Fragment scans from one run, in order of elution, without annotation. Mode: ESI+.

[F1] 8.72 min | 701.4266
small [0-8%] | 699.7391	512.2664	645.3671	659.5380	249.2563	400.2558	167.0873	226.9500	441.1494	124.0104	180.1800	126.0311	466.2748	670.4357	389.2585	699.4944	328.1196	385.2829	510.3110	699.4544	107.9874
large [33-100%] | 701.4290

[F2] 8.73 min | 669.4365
medium [8-33%] | 503.3433	666.4464	524.3398	667.8293	497.1999	158.9573	311.2902	163.1105	491.3060	360.2204	436.1264	465.3426	538.7853	177.9720	475.3092	647.9708	481.2944	499.2880	515.3411	666.1176
large [33-100%] | 669.4406	136.1118

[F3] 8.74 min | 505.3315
medium [8-33%] | 464.3084	472.8217	121.0932	177.1657	503.3567	142.1220	503.2960	165.1505	246.2238	465.3297	215.1030	184.8885	356.2123	502.4417	255.2847	453.2331	460.3157	467.3384	215.1292	348.2670
large [33-100%] | 505.3295	503.4248

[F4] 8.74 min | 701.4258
small [0-8%] | 54.0268	568.3123	331.1707	166.1212	657.5356	148.0020	371.2394	189.0789	253.0666	532.6672	595.7866	681.7680	429.0887	207.0671	533.3243	343.3406	567.4301	211.0298	226.9466	246.0956
medium [8-33%] | 645.3803
large [33-100%] | 701.4265

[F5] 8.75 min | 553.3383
small [0-8%] | 398.3863	214.9745	109.0760	413.2935	550.4762	260.0450	313.1870
medium [8-33%] | 442.2261	441.2202	499.2847	223.0656	369.1957	287.3232	551.3629	333.2481	551.6228	475.4045	385.1479	492.7318	500.2732
large [33-100%] | 497.2801	498.2836

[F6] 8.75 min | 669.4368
medium [8-33%] | 661.7479	640.8969	667.4536	63.9182	133.0875	136.1140	666.4667	112.0477	121.0471	158.9758	311.2843	667.9319	193.1520	213.9485	284.2780	137.0778	132.9865	155.9587	208.1684	502.3077	641.9352
large [33-100%] | 669.4355

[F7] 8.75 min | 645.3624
medium [8-33%] | 479.2655	536.3439	391.2873	100.1213	642.4091	404.2580	642.4242	642.9000	114.0858	263.0449	591.3973	642.9392	453.4872	107.9667	161.1009	183.0985	358.1607	613.3896	163.1435	314.7599
large [33-100%] | 645.3682	535.3396

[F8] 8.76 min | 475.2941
medium [8-33%] | 363.1696	307.1107	252.0670	251.0144	83.8683	179.0623	97.0640	147.1123	132.0883	364.1662	101.9057	177.1577	231.0763	369.2632	373.1785	430.3306	94.0715	184.8884	202.1136	292.1305	371.3281
large [33-100%] | 251.0438

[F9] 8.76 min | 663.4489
large [33-100%] | 663.4389	661.4495	495.2678	535.3333	552.3229	439.2017	440.2055	551.3178	536.3070	661.4944	129.9853	400.2636	107.0813	429.2907	305.8199	560.2794	536.3577	173.1539	528.3900	608.3817	111.0010	241.0696

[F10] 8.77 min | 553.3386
small [0-8%] | 122.0961
medium [8-33%] | 498.2811	441.2102	497.3504	550.6392	369.2066	550.2857	442.2112	344.2114	551.3456	184.8938	503.3250	551.4187	499.2818	193.1602	229.1921	66.0165	105.0703	157.0817	273.2556	453.3768
large [33-100%] | 497.2744

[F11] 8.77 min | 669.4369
small [0-8%] | 574.3587	340.3230	126.0914	129.9875	537.3213
medium [8-33%] | 373.3898	120.0964	361.8955	349.2257	284.2511	317.2116	158.9599	312.3060	386.3734	605.3317	625.5464	174.1216	107.9666	375.3500	634.4381	311.2987
large [33-100%] | 669.4370

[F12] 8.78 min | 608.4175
small [0-8%] | 606.8728	439.2156	346.9902	100.9615	165.1299	167.0562	97.0993	241.0911	207.0327	131.1109	170.0563	373.0669	123.0900	149.0377	171.1404	203.0654	234.8584
medium [8-33%] | 285.0139	299.0529	266.9994	401.9901
large [33-100%] | 608.4169

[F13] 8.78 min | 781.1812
medium [8-33%] | 373.1014	372.0987	779.5096	357.0666	282.0457	293.2370	525.3562	199.9603	383.1330	266.8449	136.1128	268.9942	295.1009	446.1420	778.5662	254.1758	359.0373	681.6481
large [33-100%] | 781.1871	122.0951	301.0583	283.0498

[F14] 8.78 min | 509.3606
medium [8-33%] | 432.2979	447.2483	310.1983	397.4412	507.4056	344.2298	109.1050	507.2831	331.2018	506.2496	162.0851	265.1375	308.7994	507.4639	395.3053	186.0946
large [33-100%] | 507.3246	506.3402	509.3588	237.1853	147.1170	327.1970

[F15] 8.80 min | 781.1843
medium [8-33%] | 122.0985	355.0695	356.0633	226.9569	359.0744	357.0779	224.0657	266.9988	287.0059	778.8821	342.0294	417.0303	304.0678	698.4675	778.1768	117.0944	268.9852	285.0102	149.8698	227.0413	73.8925
large [33-100%] | 781.1850

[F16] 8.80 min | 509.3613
medium [8-33%] | 323.8393	259.2462	465.3120	175.1526	408.8019	507.7328	107.0853	341.1826	469.3328	435.3489	150.1355	314.8020	200.1432	360.9078
large [33-100%] | 507.3191	509.3594	507.3580	506.3563	469.3211	120.0527	131.1337	126.9824

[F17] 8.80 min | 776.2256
medium [8-33%] | 225.0406	149.0453	282.0534	359.0229	371.1003	429.0820	495.2617	357.0714	287.0085	774.5443	207.0291	283.0434	340.9731	773.5832
large [33-100%] | 355.0710	299.0583	281.0484	266.9977	223.0601	285.0085	356.0662	341.0212

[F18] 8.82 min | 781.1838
medium [8-33%] | 299.0663	122.0919	341.0175	356.0710	357.0733	282.0482	266.9975	417.0440	373.0928	223.0574	361.0247	429.0834	281.0517	608.4254	355.0738	285.0078	779.4938	300.0583	359.0344	522.4853	225.0505
large [33-100%] | 781.1855

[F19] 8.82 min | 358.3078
small [0-8%] | 344.2835	71.0443	105.9922	232.1658	199.2064	288.1329	189.7806	210.0849	259.1914	300.2229	231.1530	341.2631	187.0786	213.9597	242.1488	255.0520
medium [8-33%] | 343.2798	328.2646	245.1741	230.1543
large [33-100%] | 358.3068	342.2774

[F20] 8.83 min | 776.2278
medium [8-33%] | 357.0656	223.0649	773.5876	225.0412	149.0455	219.1710	430.0906	360.0254	220.1719	267.9978	359.0212	300.0595	297.0808	239.0941	342.0190	429.0864	356.0658
large [33-100%] | 355.0646	299.0574	281.0496	266.9987	285.0110

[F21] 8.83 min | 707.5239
small [0-8%] | 670.4484	123.0921	705.4682	586.4387	306.1272	227.1203	380.7596	661.4650	212.0773	270.2726	395.2019	530.4269	228.0421	671.4492
medium [8-33%] | 418.2480	530.3687	474.3101	531.3727	669.4351	475.3282	362.1949
large [33-100%] | 122.0956

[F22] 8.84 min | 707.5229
small [0-8%] | 419.2446	362.1913	531.3590	587.4352	665.4691	107.0721	66.9610	124.1089	121.8449	168.1382	419.2785	174.0216
medium [8-33%] | 530.3721	124.0860	474.3035	669.4351	123.0928	586.4378	705.4622	475.3141	418.2461
large [33-100%] | 122.0952

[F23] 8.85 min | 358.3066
medium [8-33%] | 266.0519	230.1479	174.0872	246.1764	327.2570	338.1816	231.1606	245.1719	311.1398	179.8539	340.3556	343.2780	344.2885	151.1002	303.1936	212.1034	216.1371	244.1756	326.2396	355.3143	69.9880
large [33-100%] | 358.3058

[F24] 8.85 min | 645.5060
small [0-8%] | 591.4019	424.2203	137.0030	474.2950	480.2909	536.3386	479.2698	599.2885	643.3983	329.1797	626.4164	641.9391	588.2839	606.9252	643.7104	591.1743	612.5015	640.9008	306.1287
medium [8-33%] | 609.4183	535.3222
large [33-100%] | 608.4148

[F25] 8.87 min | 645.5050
small [0-8%] | 474.3079	602.4308	207.1127	484.3006	612.4182	536.3382	150.1354	499.2827	389.7361	129.9876	418.2458	479.8364	589.5353	404.3791	603.4297	226.9466	229.0804	386.2440	531.3491	419.9678
medium [8-33%] | 609.4277
large [33-100%] | 608.4141

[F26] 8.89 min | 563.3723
medium [8-33%] | 561.3972	226.9502	158.9658	403.3317	49.0499	219.1649	231.2125	185.1077	357.1670	458.3576	375.3078	424.2908	517.9694	180.9958	277.9178	495.3996	149.1301	159.0110	545.4537	520.3291	544.9007
large [33-100%] | 563.3772

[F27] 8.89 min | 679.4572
medium [8-33%] | 677.5236	669.9756	495.2548	175.9518	400.3433	511.2662	495.3154	457.3057	608.4001	322.0798	362.1931	623.3840	171.0572	179.0943	455.1817	676.4530	361.1558	639.4435	653.4081	151.1103
large [33-100%] | 679.4549	677.4491

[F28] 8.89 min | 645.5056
medium [8-33%] | 530.3712	643.5873	591.3835	545.3488	643.8874	307.1195	338.2042	479.2617	155.0156	231.2064	314.0859	367.1398	529.9651	531.3452	535.3291	531.4094	299.3112	642.9089	140.0321	202.9889
large [33-100%] | 608.4189	609.4310

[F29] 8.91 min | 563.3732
medium [8-33%] | 226.9538	514.6904	173.0832	198.1183	219.1177	171.1040	355.2249	386.1076	184.8938	310.3018	502.2452	523.4558	560.4537	516.3354	140.9569	473.3410	158.9708	524.3943	380.3527
large [33-100%] | 563.3740	561.3718	561.3907

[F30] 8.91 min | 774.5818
medium [8-33%] | 210.2325	305.2110	455.3133	218.8644	258.1931	552.3270	750.1349	509.3645	158.9621	692.4109	249.1338	537.4092	427.2313	719.3577	157.0917	265.9564	757.4301	235.1056	467.3110
large [33-100%] | 219.1745	774.5876	220.1774

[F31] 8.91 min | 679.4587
medium [8-33%] | 552.3504	251.0537	94.0677	630.7540	229.1259	677.4607	399.1245	677.7826	84.9160	263.9366	129.9853	485.3067	637.5289	265.9568	308.1109	343.2890	364.1711	133.0783	591.8918	439.1616	439.1890
large [33-100%] | 679.4645

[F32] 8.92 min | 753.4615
medium [8-33%] | 631.4340	711.3990	751.3238	342.9904	604.0546	401.1361	694.3868	293.1315	750.5291	107.9623	597.3860	723.4847	259.0189	277.2082	436.9995	513.2871	695.4016	445.3312	356.2986	545.4862	750.4620
large [33-100%] | 753.4676

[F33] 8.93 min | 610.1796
medium [8-33%] | 286.0102	223.0836	401.9809	268.9759	207.0314	167.0553	225.0398	418.9863
large [33-100%] | 266.9969	147.0677	355.0713	608.4152	285.0094	149.0443	299.0586	221.0842	400.9849	356.0699	281.0495	239.0936	400.9798	268.0049

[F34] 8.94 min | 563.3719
small [0-8%] | 484.3554	522.3723	298.8807	519.3788	524.4137	158.9623	363.2257	314.8692	137.1267
medium [8-33%] | 561.3952	514.2928	226.9504	97.9681	269.8151	262.2223	257.7390	329.1837	394.2652	481.2529	521.3635	292.2290
large [33-100%] | 563.3731

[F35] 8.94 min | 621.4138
medium [8-33%] | 619.4068	536.7493	426.3223	242.9613	268.0493	480.4734	287.2690	158.9732	589.3617	254.1980	284.8117	297.8974	537.1367	342.0913	499.2608	618.0317	226.1019	226.9437	383.4174	400.1280	490.2957
large [33-100%] | 621.4131

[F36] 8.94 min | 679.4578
medium [8-33%] | 551.3155	495.2700	417.2478	409.1804	341.0319	457.3607	511.2641	400.1479	283.2486	497.2838	665.1464	632.5995	120.0542	632.3992	122.0873	137.1220	316.8572	342.0803	566.4724	529.3646
large [33-100%] | 679.4666	677.4468

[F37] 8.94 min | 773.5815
medium [8-33%] | 770.5588	147.0639	291.1718	305.1816	509.3276	515.2818	365.2275	509.2634	191.1598	195.0041	399.2168	420.2455	158.9605
large [33-100%] | 219.1756	773.5801	220.1745	455.3028	226.9457	771.4912	771.4443	771.5728	770.1857

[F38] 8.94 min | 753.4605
medium [8-33%] | 163.1231	389.3445	693.3447	164.1109	750.8215	501.9996	709.3843	710.3676	751.0046	228.1477	129.9875	575.3894	585.2770	322.1903	396.8224	302.2520	631.8988	158.9657	712.3899	749.5186	269.0898
large [33-100%] | 753.4625

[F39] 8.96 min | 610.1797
medium [8-33%] | 402.9927	240.0971	358.0717	148.0617	224.7662
large [33-100%] | 285.0075	608.4012	355.0670	281.0540	221.0851	266.9996	356.0753	149.0438	299.0529	239.0908	268.9809	418.9891	147.0652	400.9807	357.0710	222.0797	267.9965

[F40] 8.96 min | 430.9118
medium [8-33%] | 258.1994	187.1442	429.3813	226.9468	311.2904	327.3159	95.0800	124.1145	371.2393	308.2436	412.3916	413.1963	200.1377	309.1178	211.1251	429.2617
large [33-100%] | 429.3152	111.1121	185.8884	304.1999	196.1063	428.3928

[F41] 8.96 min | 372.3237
small [0-8%] | 150.0865	229.2012	246.1857	164.1033	327.2433
medium [8-33%] | 356.2990	343.2878	357.2987	370.3137	270.9803	260.1925	185.1212	263.7684	305.1066	244.1853	178.1153	259.1342	184.1125	217.1012	283.8754	245.1924
large [33-100%] | 372.3232

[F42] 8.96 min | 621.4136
medium [8-33%] | 619.3871	529.9557	48.9760	506.3392	165.9673	130.1623	284.0397	255.1351	311.2456	221.1553	227.2077	311.2950	427.3875	447.2990	578.2099	602.5193	216.9194	236.2269	243.9428	618.4110	371.1511
large [33-100%] | 621.4128

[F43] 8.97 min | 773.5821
medium [8-33%] | 158.9653	265.9576	163.1130	771.4904	216.9194	228.1297	418.0208	286.1974	196.9713	345.1648	615.8813	643.4286	203.1415	226.0362	419.2457	617.4630	658.1786	108.0784
large [33-100%] | 219.1718	773.5853	220.1761	226.9501

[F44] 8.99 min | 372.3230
medium [8-33%] | 216.1474	230.1561	224.1457	150.0866	238.0472	354.1823	358.2996	325.9163	317.2114	187.1440	203.9937	230.1903	336.3213	370.2003	185.1129	305.1550	342.2809	246.1859	359.3289	164.0981
large [33-100%] | 372.3238	356.2900

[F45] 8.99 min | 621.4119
medium [8-33%] | 454.2082	338.2110	512.8627	619.4113	109.0530	248.0539	579.4615	244.9570	252.9649	579.3230	617.5811	415.2456	581.4500	619.0707	158.9618	240.9612	440.0583	591.3537	320.1142	447.7532	216.0582
large [33-100%] | 621.4155

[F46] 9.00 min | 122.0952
small [0-8%] | 106.1338
medium [8-33%] | 77.9293	71.0344	47.9589	107.8818
large [33-100%] | 107.0723	122.0960	108.0771	106.0647

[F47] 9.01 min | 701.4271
medium [8-33%] | 589.2940	645.3754	699.4108	545.9694	647.3745	571.4478	644.3809	265.9613	281.0453	497.2845	648.7962	231.1064	685.1080	699.4813	197.9753	533.2045	609.0786	479.2569
large [33-100%] | 226.9522	701.4255	158.9623	646.3679

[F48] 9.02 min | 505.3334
medium [8-33%] | 107.0874	215.1203	129.9875	447.2988	197.1193	243.0203	64.0120	173.1328	184.8856	255.1890	447.3619	225.1393	265.9678	312.2083	503.2803	432.4013	216.0876	374.1940
large [33-100%] | 505.3337	467.3288	503.4321	158.0961

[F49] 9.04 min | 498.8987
medium [8-33%] | 497.3750	208.9819	184.8889	187.1497	123.1121	171.1170	319.0009	123.9949	344.3002	120.0506	313.2715	426.2322	455.3274	107.0813	423.3770	207.1216	121.0997	212.1067	269.2173	292.1815
large [33-100%] | 158.9658	226.9494

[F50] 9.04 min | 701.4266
medium [8-33%] | 387.2465	271.3114	566.7097	216.9547	699.4864	699.5403	518.3364	225.0379	328.9637	664.3354	452.2335	646.1226	644.3257	303.3536	190.9399	223.0559	698.9880
large [33-100%] | 701.4335	645.3676	226.9487	158.9630	646.3787

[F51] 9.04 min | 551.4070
large [33-100%] | 511.3941	120.0746	505.3680	242.2918	215.1642	369.2161	90.9778	155.0478	231.2064	313.1851	513.4026	167.1490	266.1920	509.3772	210.0248	532.4882	95.0858	98.1002	184.8912	331.1549	408.6937	327.1360

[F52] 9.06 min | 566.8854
medium [8-33%] | 384.2990	111.0912	516.7968	184.8884	274.2173	310.2668	95.0820	189.1317	349.2743	457.4078	525.3611
large [33-100%] | 226.9535	565.3748	158.9648	137.1338	563.3802	564.3694	523.3883	106.9269	123.0989	525.4176	539.3165

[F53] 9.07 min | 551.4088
medium [8-33%] | 111.0408	315.1662
large [33-100%] | 551.4160	551.4084	369.2020	511.3803	549.4458	477.2420	547.3519	164.1493	282.2180	299.2320	307.1509	549.8333	507.3593	313.1765	107.0236	504.2992	74.0021	110.1053	298.3388	548.4933

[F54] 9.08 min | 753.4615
medium [8-33%] | 709.3757	712.3837	693.3585	283.2589	699.4509	352.8340	158.9634	639.0695	730.2679	488.1935	750.5300	153.0593	270.9773	279.9723	129.9899	183.8346	655.3177	263.1290	537.5757
large [33-100%] | 753.4638	711.3828	710.3793

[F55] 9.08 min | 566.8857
medium [8-33%] | 122.0935	525.4133	523.3826	563.3958	563.6060	563.3770	177.1605	565.3593	372.2450	245.1475	227.2060	443.3260	179.1050	563.8376	208.9360	371.2089	107.0916	211.1658	563.3617
large [33-100%] | 158.9642	226.9504	564.3787

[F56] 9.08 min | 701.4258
medium [8-33%] | 670.2181	90.9740	644.1362	304.1551	698.5143	294.9337	698.9854	158.9641	107.0834	262.2548	355.0788	159.9712	601.3284	414.7558
large [33-100%] | 226.9495	701.4278	645.3774	699.4926	664.3506	646.3696	495.2497	362.9256

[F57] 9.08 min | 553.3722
medium [8-33%] | 94.0620	163.1411	479.5277	495.4840	509.3748	551.3520	142.0627	369.2864	512.3950	265.9714	354.1493	386.1899	387.3055
large [33-100%] | 551.4106	550.6268	369.2087	551.6165	151.1470	404.1717	107.0896	200.8622	298.3390

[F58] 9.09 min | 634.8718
medium [8-33%] | 122.0953	90.9968	133.0899	191.0032	191.1380	271.2034	228.9634	283.2723	324.8470	592.4686	421.2177	212.0836	230.2029	244.1575	600.5038	526.2102	535.3398	371.1552	403.1480	226.8331
large [33-100%] | 226.9500	158.9631

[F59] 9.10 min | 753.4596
small [0-8%] | 117.0912	439.9631	265.2091	750.7831	708.4139	710.5345	295.9327	117.9814	213.0471	198.1213	359.0882	592.2119	647.0796
medium [8-33%] | 709.3660	711.3809	710.3720	712.3704	122.0940	751.4880	750.5171	685.4476
large [33-100%] | 753.4617

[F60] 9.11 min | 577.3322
medium [8-33%] | 168.9366	536.3930	574.3594	574.9033	577.3306	229.0959	241.0018	320.1860	220.1385	423.2135	538.4034	410.0752	411.1965	411.1436	412.6992	149.1253	575.5430	195.0988	287.1378
large [33-100%] | 240.9563	409.1461	242.9560

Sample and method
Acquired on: maXis
Dose: 10 µM
Run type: standard
Extract: methanol
Dataset: NIH Pharmacologically Active Library
